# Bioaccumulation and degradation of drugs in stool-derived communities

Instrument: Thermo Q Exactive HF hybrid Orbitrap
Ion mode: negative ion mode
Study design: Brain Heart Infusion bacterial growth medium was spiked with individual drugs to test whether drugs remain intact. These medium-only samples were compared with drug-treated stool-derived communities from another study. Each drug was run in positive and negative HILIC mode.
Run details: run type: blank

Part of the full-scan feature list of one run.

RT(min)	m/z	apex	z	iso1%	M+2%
1.75	100.9526	3.9e4	-	-	-
1.75	359.0167	3.1e4	-	-	-
1.75	265.0307	2.7e4	-	-	-
1.76	112.9628	2.2e5	-	-	-
1.76	207.0507	5.2e4	-	-	-
1.76	308.9470	3.3e4	-	-	-
1.76	143.0343	2.9e4	-	-	-
1.76	325.9374	2.4e4	-	-	-
1.76	486.7663	5.7e4	-	-	-
1.76	202.9975	4.7e4	-	-	-
1.76	298.9184	4.4e4	-	-	-
1.76	196.9208	4.0e4	-	-	-
1.76	115.0696	3.7e4	-	-	-
1.76	295.0412	3.0e4	-	-	-
1.76	120.9899	3.0e4	-	-	-
1.76	401.0063	2.7e4	-	-	-
1.76	433.0321	2.7e4	-	-	-
1.76	126.0189	2.5e4	-	-	-
1.76	122.0321	2.3e4	-	-	-
1.77	275.9061	5.2e4	-	-	-
1.77	263.0143	3.4e4	-	-	-
1.77	321.8721	3.0e4	-	-	-
1.77	133.9910	3.0e4	-	-	-
1.77	139.9863	2.5e4	-	-	-
1.77	106.0403	2.4e4	-	-	-
1.77	80.9740	2.2e4	-	-	-
1.77	164.9964	2.1e4	-	-	-
1.78	357.0001	2.6e4	-	-	-
1.78	68.9960	2.1e4	-	-	-
1.78	105.0164	4.9e4	-	-	-
1.78	379.0398	2.5e4	-	-	-
1.78	233.0240	2.1e4	-	-	-
1.78	379.0226	3.8e4	-	-	-
1.78	155.8735	3.0e4	-	-	-
1.78	194.0819	2.9e4	-	-	-
1.78	349.0300	2.5e4	-	-	-
1.78	148.9421	2.1e4	-	-	-
1.79	90.9872	8.5e4	-	-	-
1.79	137.9859	4.3e4	-	-	-
1.79	253.0752	2.2e4	-	-	-
1.79	184.9926	3.7e4	-	-	-
1.79	271.0014	2.8e4	-	-	-
1.79	188.9840	2.7e4	-	-	-
1.80	241.0328	4.8e4	-	-	-
1.80	126.9043	2.9e4	-	-	-
1.80	202.9283	2.8e4	-	-	-
1.80	92.0245	2.6e4	-	-	-
1.80	433.0127	2.4e4	-	-	-
1.80	395.0160	2.4e4	-	-	-
1.80	143.0343	2.3e4	-	-	-
1.80	128.0093	7.0e4	-	-	-
1.80	253.0106	4.1e4	-	-	-
1.80	128.0615	3.2e4	-	-	-
1.80	69.0054	3.1e4	-	-	-
1.80	397.0136	2.9e4	-	-	-
1.80	145.0074	2.5e4	-	-	-
1.80	357.0373	2.4e4	-	-	-
1.81	137.0237	6.6e4	-	-	-
1.81	112.9922	3.2e4	-	-	-
1.81	447.0279	3.1e4	-	-	-
1.81	107.0121	2.8e4	-	-	-
1.81	112.0032	2.7e4	-	-	-
1.81	301.0482	2.6e4	-	-	-
1.81	127.0142	2.2e4	-	-	-
1.81	357.0192	2.2e4	-	-	-
1.81	203.1596	1.8e5	-	-	-
1.81	388.8416	9.0e4	-	-	-
1.81	285.1263	5.1e4	-	-	-
1.81	229.0095	2.8e4	-	-	-
1.81	121.0099	2.2e4	-	-	-
1.82	187.0608	8.7e4	-	-	-
1.82	244.9597	2.7e4	-	-	-
1.82	375.0109	2.6e4	-	-	-
1.82	353.0053	2.6e4	-	-	-
1.82	151.0007	2.5e4	-	-	-
1.82	269.0224	2.4e4	-	-	-
1.82	212.9157	4.6e4	-	-	-
1.82	109.0099	4.6e4	-	-	-
1.82	198.9540	3.3e4	-	-	-
1.82	190.9734	3.0e4	-	-	-
1.82	109.0287	2.6e4	-	-	-
1.82	136.8939	2.2e4	-	-	-
1.83	387.8425	6.7e4	-	-	-
1.83	132.0295	4.1e4	-	-	-
1.83	337.8611	2.7e4	-	-	-
1.83	235.0197	2.7e4	-	-	-
1.83	393.0189	2.4e4	-	-	-
1.83	291.0287	2.4e4	-	-	-
1.83	338.8594	4.8e4	-	-	-
1.83	308.8640	4.0e4	-	-	-
1.83	190.9931	3.0e4	-	-	-
1.83	145.0863	2.8e4	-	-	-
1.83	139.0008	2.7e4	-	-	-
1.83	118.0403	2.7e4	-	-	-
1.83	199.0221	2.3e4	-	-	-
1.84	207.9183	2.4e5	-	-	-
1.84	381.0365	2.3e4	-	-	-
1.84	340.8357	2.3e5	-	-	-
1.84	404.8462	4.0e4	-	-	-
1.84	187.0416	3.7e4	-	-	-
1.84	104.0246	3.3e4	-	-	-
1.84	365.0075	2.9e4	-	-	-
1.84	309.0198	2.5e4	-	-	-
1.84	112.9623	2.0e5	-	-	-
1.84	225.0155	2.7e4	-	-	-
1.84	181.0113	2.7e4	-	-	-
1.84	139.9863	2.6e4	-	-	-
1.84	419.0165	2.5e4	-	-	-
1.84	89.9249	2.1e4	-	-	-
1.85	238.9150	4.1e4	-	-	-
1.85	118.9257	2.3e4	-	-	-
1.85	137.9905	3.5e4	-	-	-
1.85	286.9509	3.1e4	-	-	-
1.85	229.0330	2.3e4	-	-	-
1.86	128.0093	7.1e4	-	-	-
1.86	260.9704	7.0e4	-	-	-
1.86	113.0070	2.0e5	-	-	-
1.86	175.9807	9.8e4	-	-	-
1.86	99.0443	5.3e4	-	-	-
1.86	275.0385	3.8e4	-	-	-
1.86	128.0610	3.4e4	-	-	-
1.86	375.0280	2.8e4	-	-	-
1.86	405.0175	2.6e4	-	-	-
1.86	185.0814	2.4e4	-	-	-
1.86	267.0261	2.4e4	-	-	-
1.86	433.0482	2.2e4	-	-	-
1.86	459.0475	2.1e4	-	-	-
1.87	317.0431	3.8e4	-	-	-
1.87	233.0041	3.8e4	-	-	-
1.87	390.8375	3.6e4	-	-	-
1.87	289.9368	3.1e4	-	-	-
1.87	267.8744	2.4e4	-	-	-
1.87	437.0243	2.4e4	-	-	-
1.87	385.0129	2.3e4	-	-	-
1.87	74.0238	2.3e4	-	-	-
1.87	188.8611	2.1e4	-	-	-
1.87	164.0347	2.9e4	-	-	-
1.87	356.9997	2.1e4	-	-	-
1.87	367.0213	3.5e4	-	-	-
1.87	229.0096	3.0e4	-	-	-
1.87	283.0021	2.4e4	-	-	-
1.88	358.8464	5.0e4	-	-	-
1.88	241.9105	4.7e4	-	-	-
1.88	502.7613	3.6e4	-	-	-
1.88	187.9283	3.1e4	-	-	-
1.88	295.0410	2.5e4	-	-	-
1.88	435.0279	2.4e4	-	-	-
1.88	417.0370	2.2e4	-	-	-
1.89	234.0342	4.4e4	-	-	-
1.89	122.0321	2.6e4	-	-	-
1.89	243.0061	2.2e4	-	-	-
1.89	200.0925	2.9e4	-	-	-
1.89	431.0161	2.7e4	-	-	-
1.89	301.0481	2.4e4	-	-	-
1.89	174.9331	2.3e4	-	-	-
1.90	315.0097	3.1e4	-	-	-
1.90	411.0294	2.4e4	-	-	-
1.90	488.7665	2.3e4	-	-	-
1.90	130.1137	3.3e4	-	-	-
1.90	335.8620	2.3e4	-	-	-
1.91	146.9705	3.9e4	-	-	-
1.91	126.0189	2.9e4	-	-	-
1.91	307.0205	2.2e4	-	-	-
1.91	128.0090	5.6e4	-	-	-
1.91	364.8724	3.1e4	-	-	-
1.91	116.9201	2.9e4	-	-	-
1.91	233.9357	2.8e4	-	-	-
1.92	105.0184	3.2e4	-	-	-
1.92	143.0343	3.1e4	-	-	-
1.92	145.0136	2.7e4	-	-	-
1.92	391.0229	2.7e4	-	-	-
1.92	159.0293	2.7e4	-	-	-
1.92	109.0287	2.7e4	-	-	-
1.92	127.0142	2.3e4	-	-	-
1.92	311.1034	5.4e4	-	-	-
1.92	151.0254	4.4e4	-	-	-
1.92	157.0361	4.0e4	-	-	-
1.92	98.9060	3.2e4	-	-	-
1.92	393.0191	2.7e4	-	-	-
1.92	61.0093	2.6e4	-	-	-
1.92	409.0505	2.3e4	-	-	-
1.92	151.0393	2.2e4	-	-	-
1.93	167.0336	4.1e4	-	-	-
1.93	347.0165	3.0e4	-	-	-
1.93	212.9105	2.3e4	-	-	-
1.93	177.0623	1.7e5	-	-	-
1.93	173.1039	3.7e4	-	-	-
1.93	193.0088	2.9e4	-	-	-
1.93	335.0144	2.9e4	-	-	-
1.94	123.0192	2.3e4	-	-	-
1.94	227.1036	2.3e4	-	-	-
1.94	248.0800	1.3e5	2	29	-
1.94	497.1676	1.1e5	1	25	-
1.94	555.2208	4.8e4	-	-	-
1.94	88.9871	2.6e4	-	-	-
1.94	271.0015	2.6e4	-	-	-
1.94	80.9740	2.6e4	-	-	-
1.94	431.0158	2.3e4	-	-	-
1.95	123.9013	2.9e4	-	-	-
1.95	150.9150	2.8e4	-	-	-
1.95	240.1039	2.5e4	-	-	-
1.95	145.0075	2.3e4	-	-	-
1.95	379.0398	2.2e4	-	-	-
1.95	162.8760	2.2e4	-	-	-
1.95	151.0006	2.2e4	-	-	-
1.95	169.0865	2.5e4	-	-	-
1.95	94.9162	2.4e4	-	-	-
1.95	72.9922	1.0e5	-	-	-
1.95	112.9809	1.0e5	-	-	-
1.95	385.8737	9.5e4	-	-	-
1.95	429.0373	2.7e4	-	-	-
1.95	184.9926	2.6e4	-	-	-
1.96	313.0119	2.9e4	-	-	-
1.96	214.0706	2.5e4	-	-	-
1.96	105.0180	2.4e4	-	-	-
1.96	251.0592	2.3e4	-	-	-
1.96	119.0243	2.3e4	-	-	-
1.96	295.0412	2.1e4	-	-	-
1.96	285.0310	9.0e4	-	-	-
1.96	94.0290	4.0e4	-	-	-
1.96	124.9542	3.9e4	-	-	-
1.96	383.0152	2.8e4	-	-	-
1.96	267.8744	2.7e4	-	-	-
1.96	265.0108	2.5e4	-	-	-
1.96	124.9833	2.5e4	-	-	-
1.96	265.0306	2.3e4	-	-	-
1.96	206.9884	2.2e4	-	-	-
1.97	226.9783	2.1e5	-	-	-
1.97	287.0136	3.2e4	-	-	-
1.97	143.0707	2.9e4	-	-	-
1.97	327.8592	2.9e4	-	-	-
1.97	343.0214	2.8e4	-	-	-
1.97	321.8722	2.7e4	-	-	-
1.97	164.9565	2.7e4	-	-	-
1.97	127.0029	2.5e4	-	-	-
1.97	281.0053	2.4e4	-	-	-
1.97	260.9164	3.5e4	-	-	-
1.97	68.9843	2.8e4	-	-	-
1.97	351.0449	2.6e4	-	-	-
1.97	92.0245	2.2e4	-	-	-
1.98	192.9283	1.2e5	-	-	-
1.98	61.9785	3.6e4	-	-	-
1.98	386.8728	2.4e4	-	-	-
1.98	184.0069	3.0e4	-	-	-
1.98	335.8624	2.6e4	-	-	-
1.99	320.7782	2.6e4	-	-	-
1.99	385.8447	4.9e4	-	-	-
1.99	367.0037	3.7e4	-	-	-
1.99	162.7999	3.0e4	-	-	-
1.99	240.8706	2.9e4	-	-	-
1.99	502.7612	2.7e4	-	-	-
1.99	295.0211	2.5e4	-	-	-
1.99	411.0462	2.4e4	-	-	-
2.00	223.9083	4.0e4	-	-	-
2.00	153.8993	4.0e4	-	-	-
2.00	118.9918	2.9e4	-	-	-
2.00	185.0816	2.5e4	-	-	-
2.00	264.9927	2.5e4	-	-	-
2.00	192.0226	2.3e4	-	-	-
2.00	171.1020	2.2e4	-	-	-
2.00	222.8499	2.7e4	-	-	-
2.00	476.7376	2.3e4	-	-	-
2.00	186.9334	2.3e4	-	-	-
2.00	342.8358	2.2e4	-	-	-
2.00	387.0102	2.1e4	-	-	-
2.01	200.0925	3.1e4	-	-	-
2.01	256.9206	2.9e4	-	-	-
2.01	78.9581	2.6e4	-	-	-
2.01	238.8698	2.4e4	-	-	-
2.01	317.0429	2.3e4	-	-	-
2.01	435.0273	2.2e4	-	-	-
2.01	91.0187	8.9e4	-	-	-
2.01	235.9084	4.4e4	-	-	-
2.01	128.0086	3.5e4	-	-	-
2.01	319.2313	2.7e4	-	-	-
2.01	163.0144	2.5e4	-	-	-
2.01	168.8865	2.2e4	-	-	-
2.02	385.1726	3.8e4	-	-	-
2.02	365.0071	2.6e4	-	-	-
2.02	193.0994	3.1e4	-	-	-
2.02	112.0032	2.9e4	-	-	-
2.02	145.0136	2.4e4	-	-	-
2.02	210.9998	2.2e4	-	-	-
2.03	514.2845	3.5e4	-	-	-
2.03	103.9757	2.5e4	-	-	-
2.03	294.8304	2.4e4	-	-	-
2.03	215.0094	2.9e4	-	-	-
2.03	244.9856	2.8e4	-	-	-
2.03	119.0534	2.2e4	-	-	-
2.04	155.8735	3.1e4	-	-	-
2.04	184.0070	3.1e4	-	-	-
2.04	429.0369	2.8e4	-	-	-
2.04	233.9358	2.4e4	-	-	-
2.04	177.0399	2.2e4	-	-	-
2.05	264.9473	5.8e4	-	-	-
2.05	345.0184	2.4e4	-	-	-
2.05	431.0159	2.3e4	-	-	-
2.05	160.8784	3.9e4	-	-	-
2.05	345.0378	3.1e4	-	-	-
2.05	335.8620	2.4e4	-	-	-
2.05	126.0189	2.4e4	-	-	-
2.05	400.7921	2.3e4	-	-	-
2.06	357.1413	8.1e4	-	-	-
2.06	196.8940	7.6e4	-	-	-
2.06	190.9768	5.0e4	-	-	-
2.06	166.0504	2.8e4	-	-	-
2.07	105.0185	2.9e4	-	-	-
2.07	221.0040	2.9e4	-	-	-
2.07	404.8463	2.7e4	-	-	-
2.07	123.0192	2.5e4	-	-	-
2.07	111.0080	2.4e4	-	-	-
2.07	168.9804	2.3e4	-	-	-
2.07	271.0016	2.2e4	-	-	-
2.07	87.0079	1.8e5	-	-	-
2.07	371.1569	4.7e4	-	-	-
2.07	125.0048	4.5e4	-	-	-
2.07	317.0826	4.1e4	-	-	-
2.07	239.0665	4.0e4	-	-	-
2.07	315.0105	3.1e4	-	-	-
2.07	235.0196	2.4e4	-	-	-
2.07	263.0147	2.3e4	-	-	-
2.07	148.9421	2.3e4	-	-	-
2.07	254.9185	2.2e4	-	-	-
2.07	408.8233	1.1e5	-	-	-
2.07	248.9604	6.8e4	-	-	-
2.07	210.9996	2.7e4	-	-	-
2.07	118.9261	2.5e4	-	-	-
2.07	92.0245	2.1e4	-	-	-
2.07	251.0592	2.1e4	-	-	-
2.08	335.8913	1.0e5	-	-	-
2.08	189.0400	7.4e4	-	-	-
2.08	341.8359	4.9e4	-	-	-
2.08	190.8781	4.6e4	-	-	-
2.08	119.0162	4.3e4	-	-	-
2.08	253.0305	3.2e4	-	-	-
2.08	411.0462	2.7e4	-	-	-
2.08	313.0118	2.6e4	-	-	-
2.08	401.0418	2.4e4	-	-	-
2.08	177.0400	2.4e4	-	-	-
2.08	332.8487	2.2e4	-	-	-
2.08	321.9036	2.2e4	-	-	-
2.08	194.9239	5.8e4	-	-	-
2.08	331.9326	3.0e4	-	-	-
2.08	307.8560	2.7e4	-	-	-
2.08	279.0085	2.6e4	-	-	-
2.08	124.9542	2.5e4	-	-	-
2.08	359.0168	2.1e4	-	-	-
2.09	146.9652	2.2e5	-	-	-
2.09	415.0214	3.0e4	-	-	-
2.09	69.0054	2.9e4	-	-	-
2.09	190.0504	2.8e4	-	-	-
2.09	197.9628	2.0e5	-	-	-
2.09	342.8771	4.1e4	-	-	-
2.09	61.9967	3.2e4	-	-	-
2.09	367.0035	2.7e4	-	-	-
2.09	445.0316	2.2e4	-	-	-
2.09	265.0107	2.2e4	-	-	-
2.09	296.9994	2.2e4	-	-	-
2.10	116.9301	2.2e4	-	-	-
2.10	187.9283	2.2e4	-	-	-
2.10	476.7375	2.2e4	-	-	-
2.11	180.9725	1.0e5	-	-	-
2.11	347.0337	2.8e4	-	-	-
2.11	149.0023	2.7e4	-	-	-
2.11	319.0216	2.5e4	-	-	-
2.12	165.0220	1.4e5	-	-	-
2.12	159.0293	6.1e4	-	-	-
2.12	145.0074	2.5e4	-	-	-
2.12	146.0243	2.5e4	-	-	-
2.12	361.0122	2.3e4	-	-	-
2.12	267.8744	2.2e4	-	-	-
2.12	377.0438	2.1e4	-	-	-
2.12	403.8315	2.1e4	-	-	-
2.12	197.8894	1.4e5	-	-	-
2.12	272.8829	5.1e4	-	-	-
2.12	208.9731	4.5e4	-	-	-
2.12	235.9533	3.2e4	-	-	-
2.12	403.0216	2.9e4	-	-	-
2.12	343.0211	2.8e4	-	-	-
2.12	185.0064	2.6e4	-	-	-
2.12	286.9962	2.6e4	-	-	-
2.13	210.9688	5.1e4	-	-	-
2.13	114.9333	4.0e4	-	-	-
2.13	335.0145	2.9e4	-	-	-
2.13	207.1387	2.5e4	-	-	-
2.13	337.0122	2.2e4	-	-	-
2.13	251.0206	4.2e4	-	-	-
2.13	61.9963	3.8e4	-	-	-
2.13	311.0152	2.9e4	-	-	-
2.13	190.8580	2.8e4	-	-	-
2.13	143.0343	2.6e4	-	-	-
2.13	283.0022	2.2e4	-	-	-
2.13	286.9510	9.0e4	-	-	-
2.13	162.8779	4.6e4	-	-	-
2.13	367.0395	2.5e4	-	-	-
2.13	386.8728	2.2e4	-	-	-
2.14	142.9811	5.9e4	-	-	-
2.14	316.8744	4.4e4	-	-	-
2.14	149.9938	2.2e4	-	-	-
2.14	238.8695	2.1e4	-	-	-
